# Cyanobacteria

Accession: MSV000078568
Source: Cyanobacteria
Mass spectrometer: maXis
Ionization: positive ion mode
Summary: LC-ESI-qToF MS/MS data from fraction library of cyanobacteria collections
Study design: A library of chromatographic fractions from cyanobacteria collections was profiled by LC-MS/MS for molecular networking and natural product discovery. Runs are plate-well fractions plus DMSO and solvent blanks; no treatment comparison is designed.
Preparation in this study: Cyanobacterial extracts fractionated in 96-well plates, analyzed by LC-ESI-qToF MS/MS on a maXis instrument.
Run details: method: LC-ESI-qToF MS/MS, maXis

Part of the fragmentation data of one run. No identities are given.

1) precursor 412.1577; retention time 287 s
picco 173.9880: 2634, picco 224.9226: 2390, picco 230.0496: 2341, picco 231.0529: 3609, picco 269.1546: 2781, picco 301.9630: 2293, picco 330.1599: 2390, picco 349.8877: 2731, picco 374.0310: 2341, picco 410.1195: 9999

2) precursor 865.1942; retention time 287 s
picco 408.1078: 2379, picco 410.1106: 1909, picco 440.0537: 5107, picco 442.0611: 9999, picco 443.0605: 2700, picco 444.0752: 9892, picco 445.0786: 2379, picco 446.0873: 8627, picco 448.0936: 4458, picco 450.0912: 1521

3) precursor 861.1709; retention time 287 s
picco 408.1096: 1129, picco 440.0557: 9999, picco 441.0571: 1983, picco 442.0600: 9691, picco 443.0636: 2646, picco 444.0746: 6459, picco 445.0799: 1221, picco 446.0886: 3276, picco 447.0872: 950, picco 448.0934: 1079

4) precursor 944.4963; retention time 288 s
picco 377.1729: 9999, picco 391.1890: 3476, picco 391.2469: 6567, picco 409.1958: 5494, picco 508.2173: 3862, picco 664.3505: 3647, picco 707.3343: 4164, picco 756.2658: 3862, picco 908.4478: 3518, picco 926.4356: 5578

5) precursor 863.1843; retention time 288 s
picco 408.1100: 1338, picco 440.0550: 7333, picco 441.0577: 2484, picco 442.0589: 9999, picco 443.0643: 2265, picco 444.0750: 7704, picco 445.0793: 2047, picco 446.0864: 7084, picco 447.0900: 986, picco 448.0917: 2109

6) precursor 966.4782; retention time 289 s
picco 121.0645: 6131, picco 439.0859: 5866, picco 442.0587: 6131, picco 456.0325: 5999, picco 531.2578: 9999, picco 694.0595: 7064, picco 861.6219: 6531, picco 868.4004: 8529, picco 934.4183: 7196, picco 963.4179: 6799

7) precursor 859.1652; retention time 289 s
picco 372.1322: 265, picco 408.1062: 691, picco 440.0545: 9999, picco 441.0574: 1937, picco 442.0583: 8085, picco 443.0625: 1705, picco 444.0754: 4475, picco 445.0793: 740, picco 446.0879: 2073, picco 448.0991: 240

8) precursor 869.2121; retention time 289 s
picco 410.1108: 1835, picco 440.0561: 1680, picco 442.0581: 3303, picco 443.0563: 1803, picco 444.0757: 4743, picco 445.0771: 2314, picco 446.0848: 9999, picco 447.0897: 2380, picco 448.0889: 5248, picco 450.0932: 3298

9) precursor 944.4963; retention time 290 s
picco 272.1373: 4634, picco 377.1689: 6045, picco 391.2429: 5537, picco 526.2171: 6100, picco 707.3503: 4860, picco 756.2639: 5821, picco 876.4084: 6269, picco 894.4116: 4803, picco 908.4193: 6553, picco 926.4446: 9999

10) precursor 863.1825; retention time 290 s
picco 408.1086: 572, picco 440.0553: 6044, picco 441.0565: 2330, picco 442.0563: 9999, picco 443.0597: 1875, picco 444.0667: 5644, picco 445.0764: 1578, picco 446.0824: 4782, picco 447.0899: 695, picco 448.0865: 1501

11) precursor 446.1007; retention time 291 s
picco 109.1013: 435, picco 371.9130: 552, picco 372.1372: 622, picco 374.1348: 583, picco 408.1081: 1507, picco 410.1050: 1041, picco 413.1080: 466, picco 442.0547: 497, picco 443.0583: 4008, picco 444.0657: 9999

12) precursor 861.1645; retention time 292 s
picco 408.1105: 358, picco 440.0550: 8988, picco 441.0591: 2856, picco 442.0552: 9999, picco 443.0576: 2457, picco 444.0603: 3740, picco 445.0674: 781, picco 446.0742: 1108, picco 448.0844: 349

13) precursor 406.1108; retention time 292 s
picco 172.0376: 5884, picco 176.0707: 6590, picco 185.0858: 5884, picco 330.1393: 8115, picco 338.3870: 6235, picco 339.0940: 6590, picco 342.1096: 7059, picco 386.1132: 6708, picco 387.0758: 6002, picco 404.0569: 9999

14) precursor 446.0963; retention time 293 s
picco 153.0649: 492, picco 163.0042: 590, picco 163.1084: 608, picco 193.0212: 581, picco 235.0571: 482, picco 366.0834: 509, picco 408.1093: 1385, picco 410.1074: 617, picco 443.0573: 3305, picco 444.0550: 9999

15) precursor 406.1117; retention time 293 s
picco 155.0610: 7233, picco 195.0533: 8926, picco 196.1131: 8926, picco 197.1306: 7694, picco 257.0808: 8004, picco 265.1464: 7542, picco 327.2438: 6772, picco 342.2822: 6927, picco 403.2866: 6927, picco 404.0595: 9999

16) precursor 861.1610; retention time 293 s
picco 408.1068: 225, picco 440.0547: 8056, picco 441.0565: 2213, picco 442.0546: 9999, picco 443.0565: 2273, picco 444.0561: 3471, picco 445.0578: 1317, picco 446.0688: 914

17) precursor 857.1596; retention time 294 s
picco 435.2212: 260, picco 440.0540: 9999, picco 441.0569: 2519, picco 442.0536: 7533, picco 443.0562: 1310, picco 444.0554: 1427

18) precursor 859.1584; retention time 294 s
picco 408.1145: 349, picco 434.0038: 502, picco 440.0544: 9999, picco 441.0555: 2912, picco 442.0535: 9477, picco 443.0556: 2184, picco 444.0558: 2829, picco 445.0618: 693, picco 446.0757: 841, picco 480.0572: 402

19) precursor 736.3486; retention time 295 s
picco 157.0923: 2538, picco 352.1195: 2500, picco 357.1428: 2955, picco 406.0901: 4128, picco 634.2523: 3143, picco 651.2595: 9999, picco 652.2651: 4696, picco 653.2537: 4809, picco 662.8677: 2500, picco 734.3009: 4696

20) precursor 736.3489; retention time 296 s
picco 352.1021: 2856, picco 355.1903: 2293, picco 384.0602: 2406, picco 553.2059: 2481, picco 589.2692: 2631, picco 607.2235: 2330, picco 651.2632: 9999, picco 653.2681: 9397, picco 654.2699: 2669, picco 734.3011: 4397

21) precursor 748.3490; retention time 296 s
picco 164.1218: 1515, picco 353.1322: 1637, picco 382.0488: 4707, picco 384.0599: 9999, picco 385.0711: 4262, picco 385.1075: 1535, picco 386.0644: 8788, picco 387.0685: 2263, picco 388.0622: 5859, picco 389.0655: 1899

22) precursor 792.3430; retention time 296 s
picco 406.0912: 9999, picco 407.0946: 3122, picco 408.0933: 5263, picco 409.0964: 3506, picco 410.1227: 4484, picco 412.1210: 2690, picco 432.0033: 1993, picco 494.1528: 1677, picco 695.2527: 2408, picco 750.3197: 1312

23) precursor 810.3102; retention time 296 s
picco 442.0583: 2300, picco 444.0740: 2722, picco 445.0866: 2840, picco 446.0953: 4036, picco 447.1086: 2957, picco 448.1050: 2230, picco 452.1116: 2770, picco 774.2927: 8592, picco 775.3033: 5539, picco 776.3004: 9999

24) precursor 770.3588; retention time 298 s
picco 384.0556: 2749, picco 386.0616: 3325, picco 404.0706: 2187, picco 406.0937: 6762, picco 407.0966: 2350, picco 408.0984: 9999, picco 409.0985: 1300, picco 410.1099: 4138, picco 411.1122: 1600, picco 412.1228: 2199

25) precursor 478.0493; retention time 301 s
picco 380.6685: 1118, picco 387.1408: 1256, picco 408.1090: 1256, picco 430.0533: 1334, picco 440.0598: 1412, picco 441.0574: 1588, picco 442.0524: 1235, picco 443.0479: 1392, picco 444.0823: 1353, picco 476.0290: 9999

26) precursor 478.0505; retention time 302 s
picco 225.1251: 591, picco 318.0810: 892, picco 357.1654: 602, picco 385.0143: 687, picco 405.1206: 651, picco 408.1062: 1880, picco 440.0522: 1458, picco 442.0519: 639, picco 444.0403: 796, picco 476.0309: 9999

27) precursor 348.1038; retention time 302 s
picco 105.0679: 6047, picco 141.0337: 6419, picco 154.0785: 7035, picco 159.1160: 6171, picco 169.0665: 6171, picco 171.0233: 6171, picco 230.0945: 6544, picco 264.1394: 6047, picco 345.1786: 6668, picco 346.0838: 9999

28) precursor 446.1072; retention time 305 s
picco 106.0646: 1538, picco 302.1357: 1624, picco 366.1019: 4840, picco 367.0981: 1993, picco 367.1231: 2933, picco 368.1157: 3789, picco 372.1313: 1993, picco 408.1147: 4982, picco 410.1115: 3445, picco 444.0843: 9999

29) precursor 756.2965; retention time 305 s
picco 388.0939: 1827, picco 390.0967: 3791, picco 392.0982: 2082, picco 393.0797: 1689, picco 491.2067: 1709, picco 635.2374: 2690, picco 637.2271: 2671, picco 720.2872: 9999, picco 721.2856: 5620, picco 722.2856: 4499

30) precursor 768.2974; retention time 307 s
picco 372.1340: 2230, picco 386.0827: 1699, picco 408.1097: 9081, picco 409.1131: 1566, picco 410.1080: 3264, picco 444.0876: 3117, picco 490.1924: 2009, picco 732.2861: 9999, picco 733.2895: 2851, picco 734.2911: 6069

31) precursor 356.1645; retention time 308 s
picco 155.0812: 735, picco 157.0413: 892, picco 169.0411: 682, picco 185.0942: 669, picco 316.1479: 1233, picco 318.1451: 1587, picco 319.1620: 682, picco 320.1495: 1128, picco 348.7127: 708, picco 354.1307: 9999

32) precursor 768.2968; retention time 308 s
picco 386.0798: 1912, picco 386.1317: 1188, picco 408.1109: 3974, picco 444.0863: 3906, picco 446.0777: 1366, picco 490.1999: 1858, picco 732.2883: 9999, picco 733.2930: 7102, picco 734.2892: 4125, picco 735.2894: 2213

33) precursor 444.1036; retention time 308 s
picco 141.0409: 5056, picco 322.0878: 5056, picco 366.1033: 4943, picco 367.1019: 4773, picco 368.1144: 5283, picco 372.1260: 5113, picco 373.1313: 4660, picco 408.1042: 7328, picco 410.1018: 9999, picco 442.0706: 4716

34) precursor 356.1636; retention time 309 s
picco 159.0371: 580, picco 180.0974: 635, picco 316.1411: 1337, picco 317.0535: 592, picco 317.1563: 570, picco 318.1427: 1074, picco 320.1771: 580, picco 331.1918: 613, picco 353.1184: 613, picco 354.1297: 9999

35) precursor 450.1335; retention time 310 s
picco 193.0133: 2187, picco 234.0477: 2459, picco 353.1271: 1393, picco 410.1139: 1374, picco 412.1396: 3217, picco 414.1384: 2495, picco 422.0277: 4340, picco 447.0895: 1537, picco 448.1151: 9999, picco 448.1759: 1410

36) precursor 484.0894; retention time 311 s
picco 355.1231: 1104, picco 389.1111: 915, picco 408.1131: 1782, picco 409.1292: 867, picco 445.1923: 978, picco 446.0786: 1056, picco 448.0786: 1734, picco 481.0615: 1719, picco 481.2706: 978, picco 482.0631: 9999

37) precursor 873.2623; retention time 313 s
picco 410.1249: 3459, picco 412.1323: 2500, picco 414.1351: 2136, picco 446.0996: 6777, picco 447.1027: 1540, picco 448.1067: 9999, picco 449.1107: 3020, picco 450.1099: 6498, picco 451.1143: 1581, picco 452.1122: 2004

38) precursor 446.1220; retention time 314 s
picco 390.1348: 258, picco 408.1127: 575, picco 409.1167: 406, picco 410.1255: 9999, picco 411.1299: 2015, picco 412.1282: 3834, picco 413.1290: 1207, picco 414.1323: 668, picco 444.0519: 555, picco 444.0854: 1129

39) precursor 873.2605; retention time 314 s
picco 410.1260: 4177, picco 412.1304: 2724, picco 414.1354: 1182, picco 446.1017: 7953, picco 447.1057: 1977, picco 448.1057: 9999, picco 449.1068: 2278, picco 450.1105: 6254, picco 451.1118: 1088, picco 452.1112: 1246

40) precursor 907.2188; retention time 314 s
picco 410.1234: 2800, picco 412.1274: 2785, picco 446.0997: 7260, picco 448.1053: 9999, picco 449.1113: 2514, picco 450.1096: 6674, picco 480.0630: 6791, picco 482.0619: 9252, picco 483.0653: 2219, picco 484.0596: 5414

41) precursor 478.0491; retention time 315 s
picco 369.1432: 571, picco 405.0892: 585, picco 408.1052: 967, picco 410.1061: 484, picco 422.0781: 524, picco 440.0590: 544, picco 442.0549: 477, picco 444.0848: 1612, picco 446.0832: 524, picco 476.0326: 9999

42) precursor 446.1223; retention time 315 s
picco 407.1161: 223, picco 408.1192: 380, picco 409.1201: 362, picco 410.1273: 9999, picco 411.1289: 1392, picco 412.1286: 3902, picco 413.1343: 595, picco 414.1338: 436, picco 444.0501: 357, picco 444.0817: 341

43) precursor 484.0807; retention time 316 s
picco 408.1147: 1152, picco 410.1107: 675, picco 412.1208: 330, picco 444.0887: 430, picco 446.0828: 1383, picco 447.0933: 330, picco 448.0821: 463, picco 481.0269: 1529, picco 481.0564: 793, picco 482.0609: 9999

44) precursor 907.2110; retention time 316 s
picco 412.1302: 3896, picco 446.0995: 5488, picco 448.1071: 9999, picco 450.1102: 8402, picco 452.1127: 3210, picco 478.0294: 6357, picco 480.0276: 3562, picco 480.0585: 5122, picco 482.0611: 6679, picco 484.0584: 3181

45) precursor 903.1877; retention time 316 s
picco 410.1254: 3838, picco 412.1306: 3242, picco 446.1021: 7709, picco 448.1051: 9999, picco 450.1104: 4182, picco 476.0320: 4306, picco 478.0300: 8153, picco 480.0280: 3706, picco 480.0597: 2986, picco 482.0583: 3154

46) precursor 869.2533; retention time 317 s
picco 410.1250: 3942, picco 411.1295: 765, picco 412.1278: 1705, picco 413.1286: 353, picco 414.1362: 554, picco 446.1023: 9999, picco 447.1048: 2019, picco 448.1029: 7734, picco 449.1059: 934, picco 450.1087: 2130

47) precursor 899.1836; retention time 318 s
picco 410.1258: 4509, picco 412.1270: 2145, picco 446.1023: 9999, picco 447.1060: 2158, picco 448.1043: 6171, picco 449.1054: 1247, picco 450.1075: 1874, picco 476.0314: 8075, picco 478.0297: 7367, picco 480.0263: 2171

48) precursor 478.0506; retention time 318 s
picco 440.0540: 597, picco 441.0545: 290, picco 442.0522: 592, picco 444.0831: 324, picco 476.0327: 9999

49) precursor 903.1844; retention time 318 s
picco 410.1259: 3935, picco 412.1257: 2527, picco 446.1025: 9999, picco 447.1040: 2185, picco 448.1021: 9189, picco 449.1049: 1994, picco 450.1049: 2993, picco 476.0325: 4106, picco 478.0299: 7831, picco 480.0280: 3530

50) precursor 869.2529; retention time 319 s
picco 410.1262: 4392, picco 411.1290: 785, picco 412.1256: 1618, picco 413.1289: 305, picco 414.1294: 342, picco 446.1021: 9999, picco 447.1049: 1916, picco 448.1022: 7953, picco 449.1057: 1135, picco 450.1027: 1379

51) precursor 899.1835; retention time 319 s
picco 410.1262: 4555, picco 412.1244: 1815, picco 446.1022: 9999, picco 447.1039: 1680, picco 448.1024: 6493, picco 476.0321: 7250, picco 477.0341: 1274, picco 478.0290: 6376, picco 479.0336: 1297, picco 480.0260: 1886

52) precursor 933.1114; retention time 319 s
picco 440.0547: 557, picco 442.0511: 662, picco 476.0319: 5961, picco 477.0344: 1556, picco 478.0304: 9999, picco 479.0313: 2229, picco 480.0267: 3720, picco 481.0290: 646, picco 482.0586: 1471, picco 484.0545: 396

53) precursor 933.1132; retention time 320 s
picco 440.0535: 518, picco 442.0533: 576, picco 476.0322: 7280, picco 477.0355: 1612, picco 478.0294: 9999, picco 479.0329: 1737, picco 480.0274: 4045, picco 481.0322: 819, picco 482.0259: 978, picco 482.0586: 983

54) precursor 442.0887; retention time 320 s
picco 119.0931: 1213, picco 364.0992: 1378, picco 366.1516: 2159, picco 374.1324: 1707, picco 405.0816: 2304, picco 406.0972: 2036, picco 408.1129: 6705, picco 409.1270: 1460, picco 410.1245: 9999, picco 422.0865: 1768

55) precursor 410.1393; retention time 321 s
picco 157.0353: 3506, picco 159.0440: 5410, picco 197.1245: 3160, picco 235.1095: 3506, picco 328.1211: 5756, picco 330.1189: 3635, picco 331.1326: 3160, picco 338.0669: 2943, picco 376.1649: 9999, picco 408.0992: 3506

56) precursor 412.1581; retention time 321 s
picco 333.1140: 2550, picco 374.0927: 1987, picco 375.0900: 2086, picco 376.1677: 9999, picco 377.0911: 2153, picco 378.0999: 3179, picco 378.1637: 2185, picco 393.0645: 2020, picco 394.0695: 3411, picco 410.1277: 5232

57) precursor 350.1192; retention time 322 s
picco 156.0766: 3189, picco 160.1357: 3405, picco 230.0105: 3260, picco 248.1485: 3334, picco 270.0240: 3624, picco 271.2288: 3115, picco 299.1579: 3115, picco 314.1280: 9999, picco 330.1094: 3405, picco 341.0688: 3260

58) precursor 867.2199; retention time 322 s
picco 410.1223: 4936, picco 412.1372: 4660, picco 414.1377: 2539, picco 442.0702: 3449, picco 444.0816: 8998, picco 446.0919: 9999, picco 448.0956: 5537, picco 476.0317: 4323, picco 478.0293: 6440, picco 480.0247: 2580

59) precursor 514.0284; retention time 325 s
picco 424.0985: 1953, picco 440.0482: 1786, picco 444.0918: 5505, picco 445.0919: 2122, picco 446.0852: 5969, picco 476.0266: 3677, picco 477.0362: 1660, picco 478.0259: 8553, picco 480.0293: 2668, picco 512.0086: 9999

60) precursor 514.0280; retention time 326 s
picco 440.0548: 6624, picco 444.0871: 2955, picco 445.0847: 2955, picco 446.0839: 2611, picco 447.0888: 3152, picco 476.0307: 6751, picco 478.0289: 8918, picco 479.0331: 1872, picco 480.0218: 4334, picco 512.0070: 9999
